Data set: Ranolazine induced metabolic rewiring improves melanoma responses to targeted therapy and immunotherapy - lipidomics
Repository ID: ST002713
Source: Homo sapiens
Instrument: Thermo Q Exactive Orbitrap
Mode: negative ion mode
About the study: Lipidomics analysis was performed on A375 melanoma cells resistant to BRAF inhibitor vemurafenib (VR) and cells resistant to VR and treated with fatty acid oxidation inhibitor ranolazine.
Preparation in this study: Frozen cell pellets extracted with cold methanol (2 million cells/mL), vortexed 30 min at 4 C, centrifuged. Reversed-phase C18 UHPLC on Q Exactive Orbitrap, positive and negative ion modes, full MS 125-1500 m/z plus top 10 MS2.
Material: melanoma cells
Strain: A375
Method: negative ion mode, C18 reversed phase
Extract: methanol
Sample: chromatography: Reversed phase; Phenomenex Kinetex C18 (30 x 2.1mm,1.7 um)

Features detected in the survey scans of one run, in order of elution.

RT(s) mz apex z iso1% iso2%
3 189.0300 6.7e3 - - -
4 206.1295 6.1e3 - - -
4 286.1663 6.4e3 - - -
5 168.0019 7.3e3 - - -
5 256.2000 6.3e3 - - -
5 149.0810 7.6e3 - - -
5 343.1764 7.1e3 - - -
5 188.0923 6.1e3 - - -
5 255.2510 5.7e3 - - -
5 209.1543 5.5e3 - - -
5 150.0744 5.3e3 - - -
6 297.2800 8.8e3 - - -
6 387.2025 6.6e3 - - -
6 259.0225 8.5e3 - - -
6 357.1922 8.3e3 - - -
7 145.0503 8.7e3 - - -
7 164.0457 6.6e3 - - -
7 167.1069 6.3e3 - - -
7 283.1189 5.7e3 - - -
7 301.9061 6.0e3 - - -
7 276.9409 5.4e3 - - -
7 156.0558 7.0e3 - - -
7 264.1355 6.6e3 - - -
7 237.1356 6.0e3 - - -
7 317.1973 5.2e3 - - -
8 303.8547 7.6e3 - - -
8 219.0881 6.6e3 - - -
8 282.2442 6.1e3 - - -
8 358.2237 6.1e3 - - -
8 238.1560 7.2e3 - - -
8 193.0864 7.0e3 - - -
8 232.0614 6.7e3 - - -
8 332.2082 6.4e3 - - -
9 149.0459 7.1e3 - - -
9 286.1663 6.2e3 - - -
9 199.0610 5.6e3 - - -
9 287.9945 7.2e3 - - -
9 143.9904 6.1e3 - - -
9 151.0697 5.9e3 - - -
9 292.0255 9.8e3 - - -
9 331.1401 8.0e3 - - -
9 158.0715 7.2e3 - - -
9 343.2128 6.2e3 - - -
10 163.0756 7.6e3 - - -
10 226.1447 8.5e3 - - -
10 188.0923 7.4e3 - - -
10 130.0579 6.0e3 - - -
17 578.8539 1.6e5 - - -
17 576.7929 1.6e5 - - -
18 272.8824 1.6e5 - - -
18 498.8493 1.5e5 - - -
19 328.9842 1.3e5 - - -
21 141.0520 1.4e5 - - -
21 268.9421 9.0e4 - - -
22 158.9381 8.4e4 - - -
22 338.9889 5.9e4 - - -
22 242.1760 5.1e4 - - -
22 259.9168 2.6e4 - - -
23 168.0018 1.6e5 - - -
23 337.2363 4.6e4 - - -
23 211.1083 3.7e4 - - -
23 211.0009 3.4e4 - - -
23 360.9712 3.2e4 - - -
23 132.0555 2.8e4 - - -
23 426.0222 2.8e4 - - -
23 197.0926 2.7e4 - - -
23 195.1133 2.7e4 - - -
23 138.9135 2.3e4 - - -
23 141.0101 9.7e4 - - -
23 164.0820 6.3e4 - - -
23 194.9459 3.6e4 - - -
23 164.9562 2.0e4 - - -
24 299.0062 6.8e4 - - -
24 381.0094 3.8e4 - - -
24 176.9351 3.6e4 - - -
24 173.1035 3.5e4 - - -
24 156.8938 3.0e4 - - -
24 162.8925 4.7e4 - - -
24 354.0619 2.9e4 - - -
25 158.8921 2.0e4 - - -
25 140.9980 1.9e4 - - -
25 136.0506 1.6e4 - - -
25 159.8929 3.5e4 - - -
25 160.8917 3.2e4 - - -
25 347.0399 2.0e4 - - -
25 183.0657 1.2e4 - - -
26 276.9410 1.7e4 - - -
26 128.0341 2.5e4 - - -
26 132.9224 1.1e4 - - -
26 239.0914 9.7e3 - - -
26 161.0447 8.7e3 - - -
27 160.9345 2.7e4 - - -
27 210.9310 1.2e4 - - -
27 255.2467 1.2e4 - - -
27 195.1020 1.1e4 - - -
27 302.5337 9.5e3 - - -
27 171.1131 9.1e3 - - -
27 211.0584 8.9e3 - - -
28 298.9431 5.6e4 - - -
28 271.1917 8.1e3 - - -
29 182.9496 1.8e4 - - -
29 141.0099 4.2e4 - - -
30 468.7005 9.8e3 - - -
30 315.1966 7.9e3 - - -
30 323.0288 7.8e3 - - -
30 182.8609 1.9e4 - - -
30 176.8583 1.8e4 - - -
30 412.7387 1.1e4 - - -
30 302.0520 1.0e4 - - -
30 238.8628 8.9e3 - - -
30 282.0847 8.3e3 - - -
30 171.0056 6.8e3 - - -
30 135.8936 7.1e4 - - -
30 192.9580 5.1e4 - - -
30 180.8588 3.8e4 - - -
30 132.8991 3.0e4 - - -
30 177.8592 2.7e4 - - -
30 174.8601 2.6e4 - - -
30 150.8886 2.2e4 - - -
30 137.8907 1.9e4 - - -
30 194.9550 1.7e4 - - -
30 182.8560 1.7e4 - - -
30 196.8539 1.4e4 - - -
30 565.0479 1.3e4 - - -
30 662.1023 1.2e4 - - -
30 212.8491 1.2e4 - - -
30 179.8595 1.2e4 - - -
30 540.0538 1.2e4 - - -
30 176.9802 1.0e4 - - -
31 141.0109 3.9e4 - - -
31 351.2179 3.0e4 1 25 -
31 255.2219 1.3e4 - - -
31 354.8280 8.8e3 - - -
31 354.7805 8.6e3 - - -
31 342.2287 7.2e3 - - -
31 235.1338 1.3e4 - - -
31 393.1111 1.1e4 - - -
31 333.2075 9.4e3 - - -
31 175.0616 7.7e3 - - -
31 239.0672 7.6e3 - - -
32 317.1971 1.3e4 - - -
32 268.9833 9.3e3 - - -
32 131.0351 6.5e3 - - -
32 165.0549 8.5e3 - - -
32 313.2387 7.3e3 - - -
33 168.0018 6.5e4 - - -
33 273.0984 5.4e3 - - -
33 163.0392 5.1e3 - - -
34 196.0974 5.7e3 - - -
34 180.9227 1.8e4 - - -
34 144.1101 9.8e3 - - -
34 187.0093 6.6e3 - - -
34 210.8482 5.7e3 - - -
34 137.0597 7.2e3 - - -
34 304.9400 5.5e3 - - -
35 182.9206 1.3e4 - - -
35 199.1083 8.4e3 - - -
35 251.1290 6.3e3 - - -
35 202.1080 5.9e3 - - -
35 431.2287 5.9e3 - - -
36 143.1066 9.8e4 - - -
36 195.0657 7.0e3 - - -
36 162.9390 6.7e3 - - -
36 286.1664 6.6e3 - - -
36 403.2703 6.3e3 - - -
36 140.0343 5.8e3 - - -
36 314.1976 7.1e3 - - -
36 297.2801 6.3e3 - - -
37 256.2000 7.7e3 - - -
37 174.0013 7.2e3 - - -
38 432.9484 8.3e3 - - -
38 156.1021 7.2e3 - - -
38 169.0610 1.0e4 - - -
38 287.9942 9.8e3 - - -
38 389.1823 9.1e3 - - -
38 237.1244 9.0e3 - - -
38 180.1136 7.4e3 - - -
39 236.9767 1.1e4 - - -
39 254.9589 1.0e4 - - -
39 343.1763 7.8e3 - - -
39 218.9988 7.4e3 - - -
39 239.1400 1.6e4 - - -
39 224.1402 1.6e4 - - -
39 293.1761 1.2e4 - - -
39 146.0812 1.2e4 - - -
39 144.0736 1.1e4 - - -
39 283.1554 9.7e3 - - -
39 237.1495 9.1e3 - - -
39 130.0579 8.9e3 - - -
39 271.1555 8.4e3 - - -
40 158.0894 1.7e4 - - -
40 350.9450 1.4e4 - - -
40 228.1238 1.3e4 - - -
40 209.1179 1.2e4 - - -
40 328.9846 1.1e4 - - -
40 331.1764 1.1e4 - - -
40 200.1367 1.0e4 - - -
40 299.1867 9.3e3 - - -
40 166.0613 9.3e3 - - -
40 200.9031 8.8e3 - - -
40 226.1446 8.7e3 - - -
40 202.1079 8.4e3 - - -
40 299.0265 7.1e3 - - -
40 142.0191 6.8e4 - - -
40 417.2485 2.5e4 - - -
40 260.8922 2.3e4 - - -
40 441.1666 2.0e4 - - -
40 417.1014 1.9e4 - - -
40 418.0449 1.8e4 - - -
40 416.2628 1.4e4 - - -
40 358.8695 1.4e4 - - -
40 151.0754 1.2e4 - - -
40 255.1603 1.1e4 - - -
40 228.1602 1.1e4 - - -
40 216.9969 1.1e4 - - -
40 424.8984 1.0e4 - - -
40 142.9430 9.6e3 - - -
40 303.1452 9.5e3 - - -
40 342.2292 9.4e3 - - -
40 177.0662 9.0e3 - - -
40 157.1257 8.9e3 - - -
40 318.8772 8.8e3 - - -
40 178.0866 8.4e3 - - -
40 401.1453 8.2e3 - - -
40 285.1710 7.8e3 - - -
40 259.0823 7.4e3 - - -
40 491.1931 4.7e4 1 38 -
40 154.0863 2.8e4 - - -
40 141.0658 2.4e4 - - -
40 141.0546 1.7e4 - - -
40 135.0552 1.7e4 - - -
40 187.0606 1.3e4 - - -
40 417.2254 1.3e4 - - -
40 212.1288 1.2e4 - - -
40 140.0818 1.1e4 - - -
40 174.1126 1.1e4 - - -
40 263.1513 1.1e4 - - -
40 157.0609 1.1e4 - - -
40 313.1664 9.7e3 - - -
40 167.1069 9.2e3 - - -
41 373.1299 1.8e4 - - -
41 234.1246 1.7e4 - - -
41 231.1244 1.5e4 - - -
41 131.0352 1.2e4 - - -
41 253.1809 9.1e3 - - -
41 289.1665 7.8e3 - - -
41 248.9733 1.1e4 - - -
41 359.1718 1.0e4 - - -
41 262.1560 9.8e3 - - -
41 169.0498 8.3e3 - - -
41 218.0061 7.4e4 1 21 -
41 593.1221 1.1e4 - - -
41 194.0816 1.1e4 - - -
41 318.8512 9.8e3 - - -
41 380.9350 8.5e3 - - -
42 159.9778 1.5e4 - - -
42 168.0769 1.1e4 - - -
42 211.0973 1.1e4 - - -
42 343.2118 7.0e3 - - -
42 417.1319 7.3e4 - - -
42 216.1237 1.5e4 - - -
42 186.1129 1.4e4 - - -
42 221.0815 9.4e3 - - -
43 235.1197 1.3e4 - - -
43 357.1923 1.1e4 - - -
43 249.1355 1.0e4 - - -
43 270.1462 9.7e3 - - -
43 193.1087 8.7e3 - - -
43 131.0602 8.5e3 - - -
43 150.0662 6.1e4 - - -
43 169.0974 3.3e4 - - -
43 168.1022 1.8e4 - - -
43 166.0500 9.9e3 - - -
43 373.1865 9.4e3 - - -
43 143.0451 6.9e4 - - -
43 285.2709 1.7e4 - - -
43 210.1243 1.6e4 - - -
43 247.1197 1.2e4 - - -
43 209.0927 1.2e4 - - -
43 314.1977 9.8e3 - - -
43 187.0091 8.8e3 - - -
43 345.8692 8.1e3 - - -
43 243.0875 8.0e3 - - -
44 166.0977 2.2e4 - - -
44 126.0548 2.2e4 - - -
44 285.9324 2.0e4 - - -
44 177.1025 1.4e4 - - -
44 421.8652 1.3e4 - - -
44 250.1197 1.2e4 - - -
44 156.1020 1.1e4 - - -
44 142.0862 9.1e3 - - -
44 139.0866 2.5e4 - - -
44 316.2128 1.1e4 - - -
44 535.0151 1.1e4 - - -
44 161.0446 1.1e4 - - -
44 317.1245 9.6e3 - - -
44 283.1552 9.5e3 - - -
44 232.0614 8.3e3 - - -
44 194.9370 6.6e3 - - -
45 172.0971 1.7e4 - - -
45 246.9811 1.4e4 - - -
45 367.9354 1.3e4 - - -
45 136.0392 1.1e4 - - -
45 202.0256 3.7e4 - - -
45 204.1137 2.2e4 - - -
45 192.0771 1.4e4 - - -
45 171.0767 1.3e4 - - -
45 196.0973 6.7e3 - - -
45 346.0562 4.2e4 - - -
45 236.1402 2.5e4 - - -
45 194.0929 2.0e4 - - -
45 223.1449 1.6e4 - - -
45 236.1039 1.4e4 - - -
45 257.1507 1.3e4 - - -
45 191.0819 1.3e4 - - -
45 221.0668 1.3e4 - - -
45 269.1394 1.2e4 - - -
45 263.1513 1.1e4 - - -
45 178.0614 1.0e4 - - -
45 237.1241 9.3e3 - - -
45 333.1555 9.2e3 - - -
45 283.1190 9.2e3 - - -
46 156.9800 2.1e4 - - -
46 416.9213 2.1e4 - - -
46 154.0975 1.4e4 - - -
46 419.2315 1.2e4 - - -
46 229.1806 1.1e4 - - -
46 203.9041 1.0e4 - - -
46 191.9831 9.3e3 - - -
46 239.0921 8.1e3 - - -
46 165.0547 8.1e3 - - -
46 336.8879 2.3e4 - - -
46 204.9035 2.0e4 - - -
46 142.0498 1.5e4 - - -
46 160.9729 1.5e4 - - -
46 283.0288 1.1e4 - - -
46 209.1541 9.9e3 - - -
46 165.0184 9.3e3 - - -
46 186.1209 1.4e4 - - -
46 206.9056 1.4e4 - - -
46 157.0609 1.4e4 - - -
46 127.0500 1.4e4 - - -
46 157.1257 1.0e4 - - -
46 157.0828 8.7e3 - - -
47 420.1298 1.2e5 1 21 -
47 455.1114 1.1e5 - - -
47 150.0662 8.7e4 - - -
47 149.0709 6.6e4 - - -
47 140.0706 4.5e4 - - -
47 176.0821 4.3e4 - - -
47 151.0866 4.1e4 - - -
47 130.0399 3.8e4 - - -
47 167.0817 3.8e4 - - -
47 190.0978 3.7e4 - - -
47 181.0975 3.6e4 - - -
47 439.1363 3.3e4 - - -
47 151.0502 3.2e4 - - -
47 153.0659 2.8e4 - - -
47 417.3949 2.6e4 - - -
47 138.0549 2.6e4 - - -
47 165.0660 2.6e4 - - -
47 205.1088 2.5e4 - - -
47 269.1509 2.5e4 - - -
47 193.0976 2.5e4 - - -
47 155.0815 2.5e4 - - -
47 195.9051 2.4e4 - - -
47 212.1036 2.3e4 - - -
47 229.0252 2.3e4 - - -
47 455.0652 2.2e4 - - -
47 283.1662 2.2e4 - - -
47 248.1404 2.2e4 - - -
47 220.1088 2.1e4 - - -
47 196.1085 2.1e4 - - -
47 170.1178 2.0e4 - - -
47 255.1351 2.0e4 - - -
47 182.0927 1.9e4 - - -
47 147.0553 1.7e4 - - -
47 342.2289 1.6e4 - - -
47 473.0554 1.6e4 - - -
47 238.1195 1.5e4 - - -
47 205.0976 1.5e4 - - -
47 169.0609 1.5e4 - - -
47 152.0819 1.4e4 - - -
47 139.0501 1.4e4 - - -
47 137.0345 1.4e4 - - -
47 213.1239 1.4e4 - - -
47 179.0930 1.3e4 - - -
47 189.0773 1.3e4 - - -
47 154.0499 1.2e4 - - -
47 226.1195 1.2e4 - - -
47 347.1709 1.1e4 - - -
47 288.1817 1.1e4 - - -
47 305.8772 1.1e4 - - -
47 345.1553 1.1e4 - - -
47 283.2726 1.1e4 - - -
47 231.1347 1.1e4 - - -
47 252.0956 1.1e4 - - -
47 195.0769 1.0e4 - - -
47 166.0612 1.0e4 - - -
47 285.1712 1.0e4 - - -
